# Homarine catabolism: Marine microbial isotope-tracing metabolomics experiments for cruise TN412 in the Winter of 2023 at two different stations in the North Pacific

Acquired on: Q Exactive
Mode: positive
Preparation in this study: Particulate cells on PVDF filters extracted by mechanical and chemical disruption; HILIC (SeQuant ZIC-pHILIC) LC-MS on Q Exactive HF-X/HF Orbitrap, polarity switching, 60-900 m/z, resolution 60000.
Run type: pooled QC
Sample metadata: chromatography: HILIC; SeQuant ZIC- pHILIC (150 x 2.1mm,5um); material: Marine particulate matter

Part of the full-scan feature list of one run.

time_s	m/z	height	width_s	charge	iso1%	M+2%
330	108.056	3.8e4	39	-	-	-
330	123.067	3.7e4	9	-	-	-
330	384.358	3.6e4	96	-	-	-
330	85.077	2.9e5	6	-	-	-
330	103.087	1.7e5	7	-	-	-
331	284.295	9.1e4	183	-	-	-
331	230.140	3.9e4	22	-	-	-
331	217.089	3.7e4	85	-	-	-
332	257.267	4.9e4	18	-	-	-
332	100.040	4.4e4	30	-	-	-
333	122.007	3.4e4	16	-	-	-
334	241.155	1.4e5	287	-	-	-
334	313.996	8.3e4	84	-	-	-
335	149.082	3.0e4	19	-	-	-
336	256.166	4.3e4	77	-	-	-
336	152.047	3.3e4	130	-	-	-
336	262.144	3.3e4	13	-	-	-
336	80.948	3.1e4	9	-	-	-
336	194.139	3.0e4	16	-	-	-
338	425.860	5.2e4	15	-	-	-
339	319.895	2.0e5	25	-	-	-
339	253.924	1.5e5	24	-	-	-
339	359.888	6.6e4	15	-	-	-
339	112.421	5.0e4	5	-	-	-
339	329.280	3.6e4	124	-	-	-
339	172.097	3.1e4	34	-	-	-
340	114.067	1.2e5	19	-	-	-
340	365.207	4.4e4	69	-	-	-
340	125.090	3.2e4	10	-	-	-
342	105.045	4.5e4	9	-	-	-
343	316.189	1.2e5	70	-	-	-
343	402.892	4.6e4	10	-	-	-
343	382.891	3.8e4	15	-	-	-
344	317.915	9.8e4	11	-	-	-
345	134.118	3.4e5	28	-	-	-
345	339.345	2.7e5	337	-	-	-
345	62.061	2.4e5	77	-	-	-
345	147.959	1.9e5	17	-	-	-
345	232.937	1.8e5	11	-	-	-
345	319.055	9.2e4	13	-	-	-
345	383.886	8.6e4	11	-	-	-
345	404.873	5.8e4	17	-	-	-
345	241.004	4.5e4	62	-	-	-
345	447.878	3.8e4	6	-	-	-
345	158.118	3.1e4	9	-	-	-
346	277.922	1.2e5	9	-	-	-
346	338.901	1.0e5	16	-	-	-
347	192.945	1.6e5	11	-	-	-
347	362.900	6.9e4	9	-	-	-
347	65.027	3.1e4	12	-	-	-
347	198.099	3.0e4	17	-	-	-
348	298.909	1.2e5	15	-	-	-
348	96.081	9.5e4	94	-	-	-
348	148.994	6.2e4	11	-	-	-
349	113.110	2.3e5	114	1	12	-
349	213.931	1.0e5	20	-	-	-
349	297.914	6.9e4	17	-	-	-
349	111.805	6.0e4	17	-	-	-
349	112.421	5.4e4	11	-	-	-
349	404.032	3.3e4	13	-	-	-
350	110.061	6.7e4	18	-	-	-
352	115.965	3.5e4	12	-	-	-
353	186.953	6.8e4	29	-	-	-
353	215.164	4.1e4	17	-	-	-
353	91.055	2.2e5	120	-	-	-
353	230.916	8.7e4	36	-	-	-
353	193.134	6.4e4	22	-	-	-
353	112.421	5.1e4	18	-	-	-
353	156.991	4.4e4	21	-	-	-
353	67.042	3.1e4	33	-	-	-
354	277.199	1.6e5	331	-	-	-
354	214.984	8.7e4	29	-	-	-
354	178.986	7.6e4	29	-	-	-
354	222.950	4.4e4	25	-	-	-
354	209.013	4.2e4	30	-	-	-
354	194.997	4.0e4	24	-	-	-
355	200.968	7.8e4	29	-	-	-
355	220.133	7.6e4	45	-	-	-
355	128.082	4.9e4	18	-	-	-
355	228.232	4.4e4	17	-	-	-
355	233.112	3.7e4	23	-	-	-
355	195.088	3.2e4	18	-	-	-
355	242.223	3.2e4	67	-	-	-
355	141.102	3.1e4	40	-	-	-
356	234.185	5.1e4	34	-	-	-
356	216.979	3.3e4	25	-	-	-
356	415.212	3.2e4	7	-	-	-
356	260.161	3.1e4	14	-	-	-
357	196.083	2.2e5	24	-	-	-
357	360.324	5.5e4	95	-	-	-
357	232.912	4.6e4	9	-	-	-
357	216.096	4.0e4	6	-	-	-
357	141.984	3.9e4	25	-	-	-
357	105.045	3.8e4	13	-	-	-
358	292.014	1.4e5	243	-	-	-
358	208.934	9.3e4	26	-	-	-
358	358.919	3.0e4	6	-	-	-
359	310.311	4.3e4	27	-	-	-
360	139.988	1.1e5	32	-	-	-
360	193.002	8.5e4	33	-	-	-
360	178.123	6.6e4	55	-	-	-
360	104.037	3.0e4	28	-	-	-
361	207.018	9.6e4	34	-	-	-
361	112.051	6.4e4	12	-	-	-
361	486.865	5.1e4	6	-	-	-
361	98.985	3.9e4	53	-	-	-
362	164.971	4.8e4	28	-	-	-
362	210.930	4.1e4	28	-	-	-
363	169.002	3.7e4	20	-	-	-
364	270.909	4.9e4	20	-	-	-
364	226.180	3.6e4	23	-	-	-
364	424.864	3.0e4	12	-	-	-
364	400.244	9.4e4	258	-	-	-
364	156.049	4.6e4	12	-	-	-
364	313.143	4.4e4	45	-	-	-
364	171.138	4.3e4	102	-	-	-
364	526.884	4.2e4	16	-	-	-
364	274.936	4.2e4	21	-	-	-
364	199.111	3.9e4	12	-	-	-
364	165.991	3.4e4	28	-	-	-
364	126.092	3.0e4	8	-	-	-
365	124.087	3.1e5	36	-	-	-
365	362.023	3.8e4	6	-	-	-
367	188.948	4.5e4	15	-	-	-
367	95.069	3.5e4	7	-	-	-
368	90.092	2.3e5	20	-	-	-
368	176.035	7.6e4	17	-	-	-
368	166.073	3.7e4	16	-	-	-
369	89.108	4.5e4	45	-	-	-
369	111.067	4.2e4	8	-	-	-
369	125.038	3.2e4	13	-	-	-
370	159.030	4.0e4	10	-	-	-
370	216.096	3.2e4	7	-	-	-
371	223.977	2.1e5	396	-	-	-
371	391.284	1.3e5	357	-	-	-
371	313.176	8.7e4	201	-	-	-
371	343.296	6.5e4	51	-	-	-
374	80.948	3.7e4	25	-	-	-
374	334.944	5.7e4	40	-	-	-
374	177.055	5.1e4	34	-	-	-
375	112.051	4.7e4	9	-	-	-
375	115.095	4.5e4	6	-	-	-
376	125.074	6.5e4	14	-	-	-
377	203.125	1.3e5	19	-	-	-
377	160.037	9.5e4	18	-	-	-
377	67.055	7.7e4	23	-	-	-
377	166.975	6.9e4	30	-	-	-
377	112.200	4.5e4	33	-	-	-
378	143.072	2.9e5	18	-	-	-
378	141.059	1.3e5	18	-	-	-
378	100.079	1.3e5	23	-	-	-
378	142.068	9.0e4	14	-	-	-
378	145.618	7.8e4	14	-	-	-
378	96.045	5.5e4	25	-	-	-
378	464.883	5.2e4	15	-	-	-
378	147.080	4.7e4	9	-	-	-
379	174.022	2.2e5	15	-	-	-
379	212.936	8.4e4	25	-	-	-
379	217.107	4.4e4	38	-	-	-
380	140.082	2.9e5	5	-	-	-
380	126.066	2.2e5	20	-	-	-
380	99.056	1.9e5	7	-	-	-
380	109.076	1.7e5	5	-	-	-
380	113.071	1.5e5	5	-	-	-
380	165.114	1.4e5	6	-	-	-
380	166.098	1.2e5	9	-	-	-
380	127.087	9.1e4	17	-	-	-
380	146.535	5.3e4	16	-	-	-
380	112.421	4.8e4	20	-	-	-
380	119.061	4.6e4	16	-	-	-
380	167.054	4.4e4	17	-	-	-
380	93.058	4.1e4	8	-	-	-
381	168.057	1.6e5	16	-	-	-
381	168.088	6.2e4	9	-	-	-
381	257.180	5.2e4	12	-	-	-
382	73.077	3.3e5	4	-	-	-
382	196.108	2.7e5	20	-	-	-
382	85.077	2.2e5	5	-	-	-
382	424.864	4.9e4	13	-	-	-
382	138.477	4.7e4	10	-	-	-
383	140.059	1.8e5	15	-	-	-
383	212.033	1.5e5	59	-	-	-
383	383.218	7.6e4	53	-	-	-
383	224.095	7.1e4	31	-	-	-
383	102.059	5.0e4	10	-	-	-
383	78.035	4.4e4	8	-	-	-
384	95.050	6.5e4	11	-	-	-
385	256.166	5.5e4	47	-	-	-
385	100.086	4.7e4	13	-	-	-
385	278.202	3.6e4	17	-	-	-
385	140.055	8.3e4	19	-	-	-
385	193.134	6.0e4	70	-	-	-
386	200.049	8.8e4	32	-	-	-
386	84.048	7.1e4	25	-	-	-
386	112.051	5.6e4	12	-	-	-
386	116.071	5.3e4	95	-	-	-
386	208.939	4.1e4	7	-	-	-
386	89.108	3.6e4	62	-	-	-
387	213.094	3.9e4	14	-	-	-
388	65.027	3.1e4	10	-	-	-
